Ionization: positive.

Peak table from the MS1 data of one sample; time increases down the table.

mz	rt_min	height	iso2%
246.889	13.50	3.0e0	-
185.991	13.50	9.1e0	-
115.963	13.51	2.4e1	-
526.448	13.51	8.4e0	-
167.991	13.51	6.1e0	-
124.968	13.51	6.1e0	-
418.239	13.51	4.1e0	-
105.953	13.51	3.0e0	-
337.279	13.52	2.0e1	-
101.015	13.52	9.1e0	-
505.257	13.53	2.6e1	-
540.205	13.53	1.3e1	-
117.966	13.53	1.2e1	-
163.987	13.53	5.1e0	-
215.890	13.53	3.0e0	-
138.982	13.54	1.7e1	-
159.979	13.54	6.1e0	-
165.990	13.55	1.7e1	-
137.969	13.55	1.1e1	-
639.127	13.55	6.1e0	-
102.130	13.55	5.1e0	-
112.517	13.57	2.9e1	-
144.989	13.57	1.1e1	-
487.348	13.57	1.0e1	-
140.466	13.57	4.1e0	-
115.968	13.58	2.5e1	-
483.283	13.58	2.0e1	-
290.617	13.58	1.3e1	-
141.959	13.59	3.3e1	-
284.917	13.59	1.5e1	-
149.030	13.59	8.1e0	-
484.271	13.59	5.1e0	-
110.022	13.60	2.2e1	-
100.011	13.60	1.1e1	-
109.524	13.60	5.1e0	-
158.965	13.61	2.8e1	-
101.070	13.61	1.4e1	-
117.963	13.61	1.3e1	-
154.974	13.61	1.2e1	-
300.975	13.61	7.8e0	-
101.964	13.61	6.1e0	-
665.133	13.61	3.0e0	-
241.886	13.61	1.8e1	-
243.889	13.62	2.9e1	-
112.968	13.62	1.0e1	-
337.280	13.63	2.1e1	-
101.075	13.63	2.0e1	-
113.965	13.64	1.8e1	-
282.916	13.64	1.1e1	-
840.581	13.64	3.0e0	-
115.965	13.65	1.7e1	-
101.012	13.65	1.1e1	-
509.316	13.65	9.1e0	-
102.127	13.65	6.5e0	-
302.983	13.66	1.5e1	-
448.274	13.66	1.4e1	-
110.518	13.66	4.1e0	-
178.992	13.66	6.3e0	-
130.960	13.68	5.1e0	-
182.965	13.69	3.5e1	-
101.510	13.69	1.3e1	-
112.738	13.69	3.0e0	-
117.962	13.70	1.6e1	-
284.914	13.70	1.3e1	-
125.972	13.70	6.6e0	-
141.984	13.71	3.9e1	-
539.204	13.72	2.5e1	-
112.521	13.73	3.2e1	-
241.886	13.73	2.2e1	-
113.967	13.73	1.5e1	-
128.951	13.73	7.2e0	-
795.583	13.73	4.1e0	-
243.890	13.77	3.5e1	-
149.020	13.77	4.1e0	-
290.619	13.78	1.6e1	-
178.992	13.78	6.6e0	-
540.460	13.78	5.1e0	-
101.075	13.79	1.7e1	-
408.366	13.79	9.1e0	-
185.998	13.79	5.1e0	-
239.898	13.79	4.1e0	-
312.261	13.80	2.1e1	-
505.266	13.81	2.0e1	-
284.924	13.81	2.0e1	-
114.014	13.82	7.1e0	-
140.953	13.83	1.0e1	-
102.512	13.83	3.0e0	-
452.408	13.83	8.3e0	-
256.915	13.83	8.1e0	-
182.971	13.84	3.2e1	-
172.987	13.84	3.0e0	-
113.018	13.85	3.3e1	-
178.996	13.85	7.1e0	-
101.069	13.86	1.5e1	-
751.494	13.86	5.1e0	-
848.632	13.86	4.1e0	-
160.979	13.87	8.1e0	-
128.955	13.88	8.0e0	-
285.930	13.88	5.1e0	-
716.562	13.88	4.3e0	-
286.914	13.88	8.1e0	-
407.339	13.88	4.1e0	-
526.446	13.89	1.0e1	-
188.989	13.89	7.1e0	-
108.022	13.89	3.0e0	-
223.991	13.90	1.8e1	-
102.133	13.90	7.1e0	-
454.470	13.90	3.2e0	-
101.012	13.91	9.1e0	-
746.567	13.91	8.0e0	-
615.506	13.91	6.1e0	-
110.519	13.91	3.0e0	-
145.958	13.92	2.4e1	-
245.879	13.92	1.8e1	-
144.987	13.92	1.2e1	-
114.018	13.93	1.2e1	-
399.316	13.93	7.1e0	-
113.020	13.94	2.3e1	-
138.980	13.94	1.2e1	-
125.968	13.94	9.7e0	-
141.961	13.95	2.0e1	-
111.448	13.95	3.0e0	-
337.280	13.96	1.1e1	-
393.814	13.96	6.1e0	-
124.963	13.96	4.1e0	-
186.981	13.97	3.7e1	-
102.128	13.97	1.2e1	-
482.409	13.97	7.1e0	-
114.517	13.97	3.0e0	-
142.993	13.98	1.8e1	-
438.383	13.98	7.1e0	-
540.564	13.98	3.0e0	-
111.605	13.98	3.0e0	-
112.520	13.99	2.8e1	-
540.482	13.99	5.1e0	-
149.025	14.00	1.0e1	-
593.585	14.00	4.1e0	-
223.993	14.01	3.0e1	-
165.994	14.01	1.5e1	-
137.970	14.01	1.3e1	-
100.961	14.01	1.2e1	-
112.517	14.02	2.8e1	-
158.963	14.02	1.7e1	-
188.972	14.04	6.1e0	-
109.524	14.04	5.1e0	-
371.099	14.05	6.1e0	-
144.978	14.05	1.1e1	-
141.959	14.06	2.0e1	-
178.997	14.06	9.1e0	-
614.500	14.07	1.1e1	-
101.010	14.10	9.1e0	-
746.573	14.12	9.1e0	-
578.578	14.12	7.1e0	-
158.964	14.13	1.7e1	-
102.128	14.13	8.1e0	-
182.968	14.15	3.7e1	-
245.889	14.15	2.2e1	-
452.403	14.15	1.3e1	-
115.966	14.16	2.3e1	-
137.969	14.16	8.5e0	-
113.520	14.16	5.1e0	-
165.992	14.16	1.3e1	-
101.011	14.16	9.1e0	-
531.361	14.16	6.1e0	-
284.915	14.17	1.7e1	-
113.966	14.17	1.5e1	-
658.507	14.17	1.0e1	-
615.499	14.17	6.1e0	-
138.974	14.18	1.0e1	-
505.254	14.19	3.6e1	-
422.385	14.19	1.2e1	-
183.967	14.19	5.1e0	-
270.604	14.20	1.3e1	-
101.510	14.20	1.2e1	-
639.159	14.20	1.1e1	-
167.987	14.20	5.1e0	-
102.090	14.20	4.1e0	-
537.194	14.21	1.4e1	-
223.992	14.21	2.4e1	-
178.996	14.21	5.1e0	-
141.988	14.22	3.5e1	-
100.014	14.22	1.7e1	-
570.466	14.22	1.5e1	-
541.196	14.23	2.4e1	-
285.917	14.23	6.1e0	-
448.255	14.24	3.1e1	-
145.962	14.24	2.6e1	-
244.888	14.24	1.4e1	-
145.956	14.25	2.4e1	-
417.247	14.25	7.1e0	-
183.961	14.25	6.1e0	-
466.271	14.26	3.7e1	-
494.490	14.26	5.1e0	-
185.993	14.27	9.1e0	-
270.101	14.27	3.4e1	-
639.131	14.27	1.4e1	-
113.018	14.28	3.9e1	-
241.895	14.28	1.7e1	-
510.434	14.28	9.1e0	-
108.022	14.29	4.1e0	-
